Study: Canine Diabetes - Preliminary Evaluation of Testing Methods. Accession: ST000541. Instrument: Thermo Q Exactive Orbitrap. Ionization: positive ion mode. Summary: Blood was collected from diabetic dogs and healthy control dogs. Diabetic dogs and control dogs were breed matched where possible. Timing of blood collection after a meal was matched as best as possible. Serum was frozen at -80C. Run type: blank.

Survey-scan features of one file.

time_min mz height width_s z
11.66 226.629 1.2e5 3 2
11.67 82.022 4.7e5 2 -
11.67 111.050 9.5e4 3 -
11.67 82.019 8.9e4 1 -
11.68 92.503 9.4e4 5 -
11.68 124.039 6.9e4 10 -
11.69 83.517 1.7e5 1 -
11.69 110.989 9.6e4 13 -
11.70 89.008 2.9e5 2 -
11.70 73.532 1.4e5 2 -
11.71 83.517 1.8e5 2 -
11.72 90.009 1.0e5 14 -
11.72 247.130 9.4e4 3 -
11.74 102.006 2.8e5 6 -
11.75 102.063 2.1e5 1 -
11.75 82.022 5.1e5 8 -
11.75 83.517 1.7e5 1 -
11.76 70.012 5.1e5 7 -
11.77 89.008 3.4e5 4 -
11.77 111.051 1.2e5 4 -
11.77 217.104 1.2e5 3 -
11.77 213.148 2.2e5 3 1
11.78 73.532 1.4e5 4 -
11.78 95.044 2.5e5 1 -
11.78 102.141 7.7e4 3 -
11.79 70.012 5.0e5 1 -
11.79 99.014 2.0e5 11 -
11.79 83.517 1.8e5 2 -
11.79 92.503 1.0e5 2 -
11.79 838.258 7.3e4 1 -
11.79 111.051 1.2e5 4 -
11.80 837.255 1.2e5 2 -
11.81 73.532 1.1e5 1 -
11.81 83.517 1.6e5 1 -
11.81 82.022 4.8e5 2 -
11.81 327.216 7.2e4 3 -
11.81 299.184 7.2e4 2 -
11.82 89.008 3.3e5 1 -
11.82 73.532 1.3e5 3 -
11.82 70.012 4.6e5 2 -
11.83 83.517 1.9e5 1 -
11.83 92.503 9.5e4 2 -
11.83 167.143 6.7e4 5 -
11.84 89.008 3.1e5 4 -
11.84 70.012 4.4e5 2 -
11.86 209.153 2.4e5 3 -
11.86 92.522 2.4e5 4 -
11.87 186.185 6.8e4 3 -
11.87 102.141 6.7e4 2 -
11.88 101.925 7.0e4 3 -
11.88 92.522 2.3e5 46 -
11.88 333.263 6.9e4 2 -
11.88 79.018 1.3e5 32 -
11.89 214.089 3.9e5 3 -
11.89 188.061 2.8e5 2 2
11.89 73.532 1.3e5 2 -
11.89 92.503 1.2e5 4 -
11.89 82.022 4.5e5 5 -
11.90 83.517 1.6e5 1 -
11.90 77.998 1.1e5 16 -
11.90 70.012 4.3e5 2 -
11.90 482.368 4.1e5 5 1
11.90 465.341 1.2e5 4 1
11.90 264.192 1.1e5 12 -
11.90 309.169 8.9e4 2 -
11.91 89.008 3.4e5 6 -
11.91 487.323 1.3e5 4 -
11.91 84.959 8.5e4 38 -
11.92 73.532 1.3e5 3 -
11.93 82.022 4.5e5 3 -
11.93 367.331 1.4e5 3 1
11.93 389.313 8.6e4 2 -
11.93 95.044 2.5e5 2 -
11.94 242.211 1.1e5 12 -
11.94 92.503 9.6e4 2 -
11.95 70.012 4.3e5 2 -
11.95 73.532 1.3e5 5 -
11.95 132.541 8.3e4 34 -
11.96 92.503 1.2e5 1 -
11.96 174.601 1.0e5 3 -
11.96 123.545 1.0e5 9 -
11.96 129.555 6.7e4 4 -
11.97 169.158 2.8e5 3 -
11.97 102.061 2.6e5 28 -
11.97 111.051 1.4e5 2 -
11.98 92.503 9.6e4 1 -
11.98 99.014 2.0e5 6 -
11.99 82.022 4.4e5 2 -
11.99 88.509 1.2e5 37 -
11.99 89.008 3.7e5 2 -
12.00 92.503 1.3e5 2 -
12.00 216.096 6.8e4 2 -
12.01 255.158 1.0e5 3 -
12.01 95.044 2.7e5 4 -
12.01 111.051 1.5e5 2 -
12.01 317.279 1.1e5 2 -
12.01 235.130 8.3e4 3 -
12.01 110.050 6.7e4 4 -
12.02 172.169 1.2e5 3 -
12.03 70.012 4.2e5 3 -
12.03 90.008 1.1e5 11 -
12.04 73.532 1.2e5 2 -
12.04 92.503 1.3e5 3 -
12.05 70.012 4.2e5 5 -
12.05 89.008 3.5e5 3 -
12.05 296.255 1.9e5 2 1
12.05 88.509 1.0e5 4 -
12.05 114.055 7.2e4 4 -
12.06 120.025 6.7e4 9 -
12.06 82.537 2.2e5 30 -
12.07 89.008 3.3e5 1 -
12.07 102.007 2.3e5 2 -
12.07 83.517 1.5e5 2 -
12.07 185.153 3.9e5 5 1
12.08 110.050 7.0e4 10 -
12.09 74.096 2.0e5 220 -
12.09 209.189 1.4e5 5 -
12.09 82.022 4.2e5 5 -
12.09 89.008 3.6e5 2 -
12.09 95.044 2.7e5 9 -
12.09 197.189 1.1e5 3 -
12.09 219.137 1.1e5 3 -
12.09 166.586 6.9e4 1 -
12.10 181.085 1.5e5 3 -
12.10 288.289 7.0e4 3 -
12.10 83.517 1.5e5 3 -
12.10 88.509 1.1e5 4 -
12.10 318.299 7.8e4 2 -
12.11 92.503 1.2e5 3 -
12.11 262.143 5.8e5 2 1
12.11 110.989 1.4e5 4 -
12.11 219.606 2.0e5 2 2
12.11 199.093 1.3e5 3 2
12.11 328.211 1.1e5 2 -
12.12 89.008 3.4e5 1 -
12.12 276.193 1.5e5 2 -
12.12 254.210 1.1e5 2 -
12.13 83.517 1.4e5 2 -
12.13 73.532 1.1e5 3 -
12.14 89.008 4.1e5 3 -
12.14 92.503 1.2e5 2 -
12.14 70.012 3.8e5 1 -
12.16 82.022 4.3e5 2 -
12.16 92.503 1.5e5 2 -
12.17 216.096 4.6e5 2 2
12.17 82.022 4.3e5 1 -
12.17 186.221 3.3e5 2 1
12.17 333.166 2.5e5 2 1
12.17 89.008 4.1e5 1 -
12.18 290.268 1.9e5 3 1
12.18 91.008 1.7e5 38 -
12.18 209.153 3.4e5 4 1
12.19 153.127 2.2e5 3 -
12.19 73.532 1.2e5 1 -
12.19 92.503 1.1e5 1 -
12.19 135.080 9.7e4 10 -
12.19 89.008 4.3e5 3 -
12.19 227.200 2.3e5 3 -
12.19 83.517 1.7e5 4 -
12.19 166.586 8.3e4 3 -
12.20 95.044 2.6e5 2 -
12.20 99.014 2.0e5 18 -
12.21 309.168 1.4e5 3 1
12.21 324.273 7.0e4 2 -
12.22 73.532 1.3e5 1 -
12.22 285.203 9.7e4 2 -
12.22 263.221 6.9e4 2 -
12.22 280.247 7.4e4 2 -
12.23 92.503 1.3e5 2 -
12.24 89.008 3.8e5 1 -
12.24 111.051 1.6e5 12 -
12.24 110.050 7.3e4 7 -
12.25 376.201 2.3e5 4 1
12.25 73.532 1.0e5 3 -
12.25 83.517 1.5e5 1 -
12.25 241.178 8.9e4 3 -
12.26 373.294 1.1e5 2 -
12.26 89.008 4.3e5 3 -
12.26 70.012 4.0e5 12 -
12.26 110.988 1.3e5 2 -
12.27 77.998 1.2e5 10 -
12.27 540.409 3.2e5 5 -
12.28 82.022 4.3e5 3 -
12.28 92.503 1.4e5 2 -
12.28 73.532 1.1e5 2 -
12.28 111.051 1.5e5 4 -
12.29 295.189 8.9e4 2 -
12.29 545.365 8.8e4 4 1
12.29 110.990 1.5e5 12 -
12.30 541.413 1.1e5 5 -
12.30 523.383 1.1e5 4 -
12.31 89.008 4.1e5 1 -
12.31 110.050 6.7e4 6 -
12.32 95.044 2.8e5 1 -
12.32 90.009 1.3e5 16 -
12.32 111.054 8.0e4 10 -
12.32 89.008 4.2e5 4 -
12.32 373.294 1.8e5 2 1
12.32 83.517 1.5e5 4 -
12.32 88.509 1.5e5 10 -
12.33 82.022 4.1e5 2 -
12.33 391.304 2.1e5 2 1
12.33 413.287 1.9e5 2 1
12.33 235.642 1.9e5 2 2
12.33 255.195 7.1e4 4 -
12.33 355.283 6.8e4 2 -
12.34 92.503 1.2e5 1 -
12.34 183.174 2.4e5 9 -
12.34 111.116 1.8e5 3 -
12.35 189.606 1.6e5 2 -
12.35 88.509 1.1e5 1 -
12.35 217.179 7.9e4 3 -
12.36 169.093 8.5e4 3 -
12.36 327.007 3.0e5 3 1
12.36 331.001 8.2e4 3 -
12.36 88.509 1.2e5 3 -
12.37 83.517 1.5e5 4 -
12.37 73.532 1.1e5 13 -
12.37 110.989 1.5e5 2 -
12.37 92.503 1.4e5 2 -
12.37 102.065 7.4e4 5 -
12.39 82.022 3.9e5 6 -
12.40 92.503 1.4e5 1 -
12.40 149.023 2.1e5 3 -
12.40 192.565 1.2e5 2 -
12.41 359.239 2.6e5 3 1
12.41 172.051 1.3e5 3 -
12.41 272.258 2.3e5 3 1
12.41 163.132 2.1e5 3 -
12.41 89.008 4.2e5 3 -
12.41 103.075 1.3e5 3 -
12.42 107.070 7.0e4 3 -
12.42 277.179 1.0e5 2 -
12.42 70.991 9.7e4 33 -
12.44 329.004 9.1e4 3 -
12.44 132.541 7.1e4 1 -
12.44 90.008 1.2e5 4 -
12.44 88.509 1.2e5 1 -
12.44 327.007 9.0e4 2 -
12.44 191.143 1.4e5 2 -
12.45 288.289 1.8e5 3 1
12.45 213.148 1.5e5 4 1
12.45 195.137 1.0e5 4 -
12.45 244.263 7.0e4 2 -
12.45 92.503 1.5e5 2 -
12.45 227.163 7.7e4 4 -
12.46 82.537 2.0e5 26 -
12.46 88.509 1.1e5 1 -
12.46 82.022 3.6e5 2 -
12.46 95.044 2.4e5 20 -
12.46 91.008 2.0e5 18 -
12.46 111.051 1.6e5 9 -
12.46 92.503 1.4e5 1 -
12.47 70.012 3.1e5 1 -
12.47 90.008 1.1e5 2 -
12.48 89.008 4.7e5 2 -
12.48 92.503 1.6e5 2 -
12.48 88.509 1.3e5 1 -
12.49 102.007 2.1e5 7 -
12.49 110.990 1.6e5 7 -
12.49 83.517 1.5e5 3 -
12.50 288.252 8.9e4 3 -
12.50 353.144 7.0e4 12 -
12.50 279.212 6.8e4 12 -
12.50 88.509 1.2e5 2 -
12.50 235.132 7.2e4 15 -
12.51 70.012 3.1e5 3 -
12.51 200.200 1.3e5 5 -
12.51 89.008 4.6e5 3 -
12.51 311.184 1.8e5 3 1
12.51 82.019 8.0e4 2 -
12.51 216.096 6.9e4 3 -
12.52 73.532 1.1e5 1 -
12.52 257.230 9.1e4 13 -
12.53 83.517 1.4e5 3 -
12.53 102.065 1.1e5 2 -
12.53 111.054 9.4e4 6 -
12.53 229.179 6.9e4 5 -
12.53 82.022 3.8e5 5 -
12.53 211.169 1.5e5 14 -
12.54 256.226 4.6e5 14 -
12.54 278.208 3.8e5 13 -
12.54 91.008 1.9e5 1 -
12.54 92.503 1.6e5 3 -
12.55 283.262 6.8e4 7 -
12.55 111.051 1.7e5 8 -
12.55 89.008 4.8e5 1 -
12.55 91.008 1.9e5 1 -
12.56 88.509 1.4e5 3 -
12.56 189.606 1.6e5 3 -
12.56 73.532 1.1e5 5 -
12.56 129.127 1.1e5 4 -
12.56 111.116 4.4e5 3 1
12.56 217.179 2.7e5 3 1
12.56 193.122 2.3e5 3 1
12.56 70.991 9.6e4 9 -
12.57 169.093 9.7e4 3 -
12.57 102.006 2.0e5 21 -
12.57 92.503 1.7e5 2 -
12.58 70.012 3.1e5 3 -
12.58 83.517 1.3e5 1 -
12.60 77.999 1.2e5 34 -
12.60 310.258 6.9e4 2 -
12.60 100.033 7.9e4 18 -
12.60 88.509 1.4e5 3 -
12.60 181.122 6.9e4 7 -
12.61 83.517 1.4e5 2 -
12.61 114.558 7.2e4 5 -
12.61 241.143 7.1e4 2 -
12.61 70.012 3.1e5 1 -
12.61 70.991 1.0e5 6 -
12.62 89.008 5.1e5 3 -
12.62 82.022 3.1e5 1 -
12.63 83.517 1.4e5 2 -
12.63 73.531 1.0e5 1 -
12.64 91.008 2.0e5 6 -
12.64 88.509 1.1e5 1 -
12.64 311.125 1.2e5 3 -
12.65 112.050 7.2e4 9 -
12.65 598.451 1.8e5 5 -
12.65 288.289 1.3e5 3 -
12.65 110.052 6.9e4 11 -
12.66 82.022 3.1e5 2 -
12.66 73.532 1.2e5 10 -
12.66 89.008 5.4e5 4 -
12.66 92.503 1.9e5 1 -
12.66 297.110 8.1e4 3 -
12.66 177.113 7.3e4 5 -
12.67 70.012 3.0e5 3 -
12.67 290.208 2.8e5 2 1
12.67 92.006 6.7e4 5 -
12.67 217.104 2.5e5 2 2
12.67 268.226 2.4e5 3 1
12.67 83.517 1.3e5 1 -
12.68 237.598 6.9e4 2 -
12.68 134.032 6.9e4 5 -
12.68 195.137 6.7e4 3 -
12.69 219.137 1.2e5 2 -
12.69 88.509 1.2e5 3 -
12.69 141.127 8.3e4 16 -
12.70 91.008 2.0e5 4 -
12.70 317.267 1.3e5 2 -
12.70 131.552 1.1e5 9 -
12.70 281.246 1.0e5 2 -
12.70 89.008 5.3e5 4 -
12.70 219.195 2.5e5 3 -
12.70 299.257 2.1e5 3 -
12.70 241.178 9.4e4 3 -
12.70 236.221 1.9e5 3 1
12.70 228.124 7.1e4 2 -
12.71 186.185 1.0e5 3 -
12.71 88.509 1.3e5 1 -
12.71 90.009 1.3e5 20 -
12.71 83.517 1.3e5 7 -
12.72 70.012 2.8e5 3 -
12.72 99.014 2.2e5 25 -
12.73 92.503 1.9e5 4 -
12.73 241.215 8.6e4 3 -
12.74 256.263 7.3e4 3 -
12.74 286.310 7.2e4 3 -
12.75 92.503 1.7e5 1 -
12.75 92.006 7.5e4 4 -
12.76 89.008 4.9e5 1 -
12.76 228.611 1.9e5 2 -
12.76 225.148 1.5e5 3 -
12.76 415.211 1.3e5 3 1
12.76 187.584 1.2e5 2 -
12.76 88.509 1.2e5 1 -
12.76 390.135 1.0e5 2 -
12.76 392.135 9.4e4 2 -
12.76 437.192 3.8e5 2 1
12.76 197.153 2.3e5 4 -
12.76 433.162 1.4e5 2 1
12.76 216.085 8.8e4 1 -
12.76 215.586 7.7e4 2 -
12.76 92.006 6.6e4 4 -
12.77 219.137 2.4e5 2 2
12.77 432.237 9.5e4 2 -
12.78 299.257 3.9e5 2 1
12.78 281.247 2.8e5 2 1
12.78 228.124 1.5e5 2 2
12.78 257.114 8.4e4 2 -
12.78 109.991 7.6e4 6 -
12.78 70.012 2.6e5 2 -
12.78 99.014 2.2e5 2 -
12.78 218.050 1.7e5 2 -
12.79 197.536 4.2e5 2 2
12.79 219.174 1.7e5 2 1
12.79 528.409 7.9e4 4 -
12.79 337.074 7.4e4 2 -
12.80 307.188 7.3e4 4 -
12.81 70.012 2.3e5 1 -
12.81 89.008 5.8e5 3 -
12.81 92.503 1.7e5 3 -
12.81 183.174 1.5e5 5 -
12.82 70.012 2.5e5 3 -
12.82 83.517 1.2e5 2 -
12.82 88.509 1.5e5 2 -
12.82 70.991 1.3e5 10 -
12.83 214.252 1.4e5 4 -
